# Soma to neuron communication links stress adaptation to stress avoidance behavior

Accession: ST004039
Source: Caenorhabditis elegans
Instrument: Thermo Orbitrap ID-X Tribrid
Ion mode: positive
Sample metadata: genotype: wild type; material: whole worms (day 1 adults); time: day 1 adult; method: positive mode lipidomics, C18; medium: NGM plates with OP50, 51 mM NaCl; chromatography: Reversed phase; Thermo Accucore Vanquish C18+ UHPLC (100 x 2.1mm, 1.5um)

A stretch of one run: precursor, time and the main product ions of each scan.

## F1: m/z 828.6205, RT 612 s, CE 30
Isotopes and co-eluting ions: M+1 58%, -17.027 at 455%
184.0733 | 100
435.9475 | 6
104.0444 | 6
198.8902 | 6

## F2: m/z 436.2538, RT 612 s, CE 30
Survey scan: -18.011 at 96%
114.0808 | 100
131.9571 | 100

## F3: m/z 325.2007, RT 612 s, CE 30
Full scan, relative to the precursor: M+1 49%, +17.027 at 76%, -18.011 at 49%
202.3744 | 100
77.4490 | 99
89.9949 | 92

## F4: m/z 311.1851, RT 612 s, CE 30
89.1055 | 100
74.9674 | 95
179.8596 | 90
179.8852 | 89

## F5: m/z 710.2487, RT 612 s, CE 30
202.1081 | 100
243.9265 | 69
245.8773 | 68
272.7009 | 60

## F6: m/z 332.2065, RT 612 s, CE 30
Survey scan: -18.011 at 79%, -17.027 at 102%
130.4196 | 100
73.6346 | 92
56.9094 | 91
87.1464 | 87
166.4138 | 86
57.9390 | 81
102.0848 | 80

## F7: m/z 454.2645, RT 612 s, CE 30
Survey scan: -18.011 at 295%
111.1016 | 100
74.2170 | 86
153.5945 | 81
64.4915 | 81
117.2307 | 80
69.2783 | 78
71.6577 | 76

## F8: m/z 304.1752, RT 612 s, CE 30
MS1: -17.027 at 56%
253.7909 | 100
135.1780 | 94
122.1818 | 91
61.6350 | 89
85.5325 | 88
66.6354 | 82

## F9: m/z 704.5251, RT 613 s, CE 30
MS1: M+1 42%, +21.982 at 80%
535.4761 | 100
184.0727 | 77
170.0564 | 46
104.1405 | 35

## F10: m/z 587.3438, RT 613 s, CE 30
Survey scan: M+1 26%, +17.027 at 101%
427.2513 | 100
497.0450 | 94
127.4581 | 91
78.6645 | 89

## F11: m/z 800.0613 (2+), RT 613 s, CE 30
184.0734 | 100
186.0787 | 39
185.0767 | 18
490.2646 | 11
256.2601 | 11
187.0824 | 10

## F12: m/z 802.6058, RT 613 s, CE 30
184.0741 | 100
276.9547 | 20
287.8989 | 19
430.4317 | 19
